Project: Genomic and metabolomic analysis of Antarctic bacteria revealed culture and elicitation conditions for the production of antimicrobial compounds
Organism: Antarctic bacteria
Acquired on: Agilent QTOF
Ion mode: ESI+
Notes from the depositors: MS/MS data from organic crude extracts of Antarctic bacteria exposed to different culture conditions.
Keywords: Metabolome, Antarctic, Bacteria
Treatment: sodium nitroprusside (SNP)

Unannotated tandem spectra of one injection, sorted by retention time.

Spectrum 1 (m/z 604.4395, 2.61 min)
m/e;RelativeIntensity
57.0592;2.33
89.0497;11.32
131.0615;2.37
177.1025;5.08
209.0974;4.10
211.1168;3.94
221.1234;2.80
228.8421;2.99
242.2722;12.72
331.1920;3.08
447.2551;5.36
587.4058;14.06
588.3994;10.66
604.4342;100.00

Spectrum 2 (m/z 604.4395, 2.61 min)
m/e;RelativeIntensity
71.0759;13.42
85.0887;15.25
87.0348;19.71
89.0483;61.77
133.0759;79.49
175.0867;14.86
221.1212;20.74
242.2725;100.00
243.2837;24.48
261.2085;20.68
305.2362;19.73
587.4047;57.32
588.4035;26.73
604.4336;47.29

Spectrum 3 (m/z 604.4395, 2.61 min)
m/e;RelativeIntensity
57.0610;56.93
71.0761;43.26
85.0912;70.17
87.0345;16.05
89.0506;100.00
121.0534;39.60
133.0737;48.27
135.0708;21.25
147.0674;16.77
161.0829;13.17
242.2721;46.29
243.2753;16.24
261.2072;46.44
305.2361;13.12

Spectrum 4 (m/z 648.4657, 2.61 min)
m/e;RelativeIntensity
85.0917;6.97
87.0338;10.02
89.0467;8.38
132.0626;8.57
133.0707;8.91
177.1017;5.47
242.2756;12.59
373.1992;5.36
390.1424;6.22
595.3813;6.25
631.4503;8.24
632.4224;8.40
632.4631;6.10
648.4624;100.00

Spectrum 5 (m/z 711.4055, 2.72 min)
m/e;RelativeIntensity
77.9966;3.80
221.1366;2.96
463.2563;2.90
644.4509;3.52
662.4139;2.87
665.7702;2.10
667.6729;13.24
670.6863;2.11
677.4462;2.95
678.4822;2.38
696.4046;2.01
696.6757;10.69
709.5409;3.38
711.4088;100.00

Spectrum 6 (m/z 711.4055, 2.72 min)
m/e;RelativeIntensity
74.0940;17.05
75.0680;7.51
188.9776;5.01
219.2063;6.12
243.2812;5.85
315.0662;10.24
418.3483;5.00
435.9137;8.59
449.3184;5.33
490.3049;4.67
662.4235;6.17
676.4484;5.40
695.4125;5.34
711.4036;100.00

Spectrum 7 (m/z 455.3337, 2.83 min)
m/e;RelativeIntensity
120.0820;0.77
253.1750;2.11
269.2998;0.77
436.4238;0.68
455.3346;100.00

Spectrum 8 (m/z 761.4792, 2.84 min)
m/e;RelativeIntensity
149.1343;16.70
163.1097;8.32
300.2618;8.84
320.2052;9.95
321.1154;7.25
332.0818;9.64
345.2149;16.83
387.3040;18.90
498.3563;10.33
651.4321;6.76
689.3878;8.99
729.4495;10.23
745.4431;14.31
761.4782;100.00

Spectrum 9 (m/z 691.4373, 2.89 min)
m/e;RelativeIntensity
71.0841;0.70
234.1873;0.56
469.3175;0.56
691.4400;100.00

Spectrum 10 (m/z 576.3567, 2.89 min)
m/e;RelativeIntensity
149.0940;15.82
187.1068;16.70
189.1238;11.44
218.1281;13.44
268.1765;21.41
279.1722;11.69
295.1693;15.09
387.2269;11.51
388.2572;13.12
428.2659;11.28
468.2856;17.14
484.2935;20.18
486.2871;14.27
576.3576;100.00

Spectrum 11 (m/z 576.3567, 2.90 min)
m/e;RelativeIntensity
81.0688;13.68
93.0668;14.82
149.0943;100.00
150.1030;21.97
174.0989;11.63
175.1132;12.46
189.1253;23.34
215.1399;13.34
223.1465;15.33
230.1359;13.04
241.1636;22.24
334.2195;14.40
411.2556;14.86
468.3039;25.20

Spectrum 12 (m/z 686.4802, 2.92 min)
m/e;RelativeIntensity
98.0995;3.31
209.2587;2.61
265.1751;4.53
331.2139;2.31
349.2372;3.82
407.2763;2.64
461.3366;2.33
602.4323;2.98
615.4100;4.50
620.4177;2.39
623.6482;3.60
650.5851;3.88
669.6517;2.37
686.4846;100.00

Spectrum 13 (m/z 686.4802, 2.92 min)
m/e;RelativeIntensity
71.0842;18.75
185.0748;16.50
407.2723;45.43
583.4003;43.68
584.4094;12.59
597.4023;12.93
601.4077;67.87
602.4090;38.79
619.4066;21.89
633.4236;34.38
634.4376;16.89
637.4309;14.84
671.4137;13.94
686.4828;100.00

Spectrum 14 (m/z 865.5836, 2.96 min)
m/e;RelativeIntensity
93.0678;36.32
148.0574;39.04
201.1304;76.06
261.1420;47.76
348.1804;100.00
349.1711;28.49
541.5287;40.44
683.6726;45.11
700.5243;36.34
701.5195;36.95
702.5339;26.76
718.5391;57.90
719.5530;37.24
831.7155;39.26

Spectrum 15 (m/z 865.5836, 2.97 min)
m/e;RelativeIntensity
86.0957;47.40
118.0838;70.40
147.0450;65.35
261.1479;42.77
317.1070;50.52
348.1825;100.00
490.3435;43.85
587.4434;42.83
605.4558;45.50
683.3269;46.08
718.3802;56.05
719.5372;75.55
739.4170;67.75
830.7001;59.95

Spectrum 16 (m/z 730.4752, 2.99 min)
m/e;RelativeIntensity
133.0649;4.48
171.1145;2.09
203.1433;3.06
278.1895;2.35
402.2835;4.81
458.3607;2.43
550.4148;9.25
551.4325;3.74
568.4301;2.10
569.4266;3.55
638.4179;11.20
639.4183;3.89
640.4150;3.52
730.4798;100.00

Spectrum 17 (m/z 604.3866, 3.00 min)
m/e;RelativeIntensity
164.1143;17.85
169.0947;20.18
209.1304;14.95
223.1494;16.65
227.1473;15.44
240.1458;14.99
253.1582;19.25
373.2495;20.39
421.2464;18.64
430.2812;17.04
441.2695;18.80
443.2887;28.05
533.3669;15.83
604.3907;100.00

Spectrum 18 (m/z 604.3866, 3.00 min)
m/e;RelativeIntensity
163.1144;100.00
183.1141;32.57
187.1058;48.46
188.1128;73.05
201.1292;32.18
203.1424;44.56
213.1219;32.74
219.1353;44.02
228.1533;38.01
229.1494;36.16
240.1453;33.94
291.1674;49.51
325.2187;55.62
350.2182;33.79

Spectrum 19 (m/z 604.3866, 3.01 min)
m/e;RelativeIntensity
57.0717;48.29
83.0839;56.40
85.0251;42.92
85.0979;100.00
93.0723;41.09
111.1142;34.18
119.0841;38.01
163.1115;52.20
174.1049;33.06
187.1110;33.50
196.1205;43.77
211.1526;37.43
263.1289;44.95
349.1938;29.37

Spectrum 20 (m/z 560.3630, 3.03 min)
m/e;RelativeIntensity
81.0636;9.75
149.0954;46.70
150.0954;8.70
173.0929;8.93
183.1126;7.97
189.1283;24.45
215.1414;12.78
227.1467;10.97
279.1738;8.23
288.1872;9.44
362.2199;10.93
468.3025;63.28
469.3047;19.90
560.3598;100.00

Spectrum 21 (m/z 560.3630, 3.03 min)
m/e;RelativeIntensity
80.0592;21.52
149.0963;100.00
185.0938;25.95
187.1122;31.88
189.1231;39.82
209.1291;33.76
215.1448;48.68
279.1751;25.83
317.1938;21.59
319.1982;19.10
362.2211;58.89
363.2249;29.37
468.2995;50.39
469.2948;29.74

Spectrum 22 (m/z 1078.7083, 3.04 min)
m/e;RelativeIntensity
123.1162;0.83
459.2439;0.62
766.5608;0.50
885.5724;0.62
915.7797;0.51
916.7634;1.21
1035.2444;0.52
1078.7145;100.00

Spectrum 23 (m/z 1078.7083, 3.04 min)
m/e;RelativeIntensity
87.0478;0.64
89.0573;0.66
229.1932;0.57
306.2119;0.64
332.2023;0.98
533.9905;0.58
805.7459;0.64
838.4805;0.61
862.7541;0.57
885.6454;0.71
897.7872;1.21
1044.8406;0.70
1074.8562;0.62
1078.7139;100.00

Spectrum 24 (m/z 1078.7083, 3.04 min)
m/e;RelativeIntensity
57.0710;2.65
59.0607;1.93
83.0870;1.25
87.0411;2.07
97.1042;1.34
130.0808;1.97
147.1171;1.58
155.1373;1.56
248.2467;1.47
642.6097;1.50
770.5587;1.38
931.6284;1.73
1034.6992;1.28
1078.7174;100.00

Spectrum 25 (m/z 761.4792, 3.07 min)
m/e;RelativeIntensity
743.4561;0.56
761.4847;100.00

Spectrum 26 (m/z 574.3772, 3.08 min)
m/e;RelativeIntensity
145.0988;16.28
149.0942;25.88
163.1113;16.76
187.1095;23.77
203.1405;12.34
204.1523;12.63
229.1561;25.49
269.1831;12.04
360.2406;12.78
376.2378;19.71
416.2641;13.04
482.3185;81.93
483.3152;46.51
574.3784;100.00

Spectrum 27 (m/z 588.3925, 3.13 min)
m/e;RelativeIntensity
119.0862;19.79
120.0865;15.75
145.0982;15.75
149.0940;16.15
162.1351;15.21
163.1128;100.00
187.1146;18.69
203.1432;37.48
204.1424;16.88
229.1607;36.52
293.1987;15.36
390.2504;18.62
496.3318;61.96
497.3294;29.57

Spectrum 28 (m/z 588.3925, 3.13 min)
m/e;RelativeIntensity
123.0769;16.02
143.0866;13.51
145.0996;14.14
149.0983;23.69
159.1189;21.40
163.1136;100.00
185.1354;14.89
187.1094;41.50
188.1201;40.41
201.1289;25.51
203.1392;26.56
214.1326;22.52
227.1428;23.91
278.1628;13.64

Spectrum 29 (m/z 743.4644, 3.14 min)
m/e;RelativeIntensity
221.2269;6.03
497.4831;14.23
659.8159;10.02
681.7465;10.46
706.1208;5.55
725.6830;20.02
726.7128;5.93
728.4568;5.60
728.5421;9.14
730.3527;10.14
743.4700;100.00

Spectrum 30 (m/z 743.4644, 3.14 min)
m/e;RelativeIntensity
95.0841;16.25
96.0855;29.86
125.1403;49.27
257.1851;38.64
313.2704;32.89
441.3146;16.63
462.9818;21.18
484.4777;22.01
599.6094;18.84
607.6174;17.44
713.4451;33.32
714.4718;17.78
727.4771;26.33
743.4694;100.00
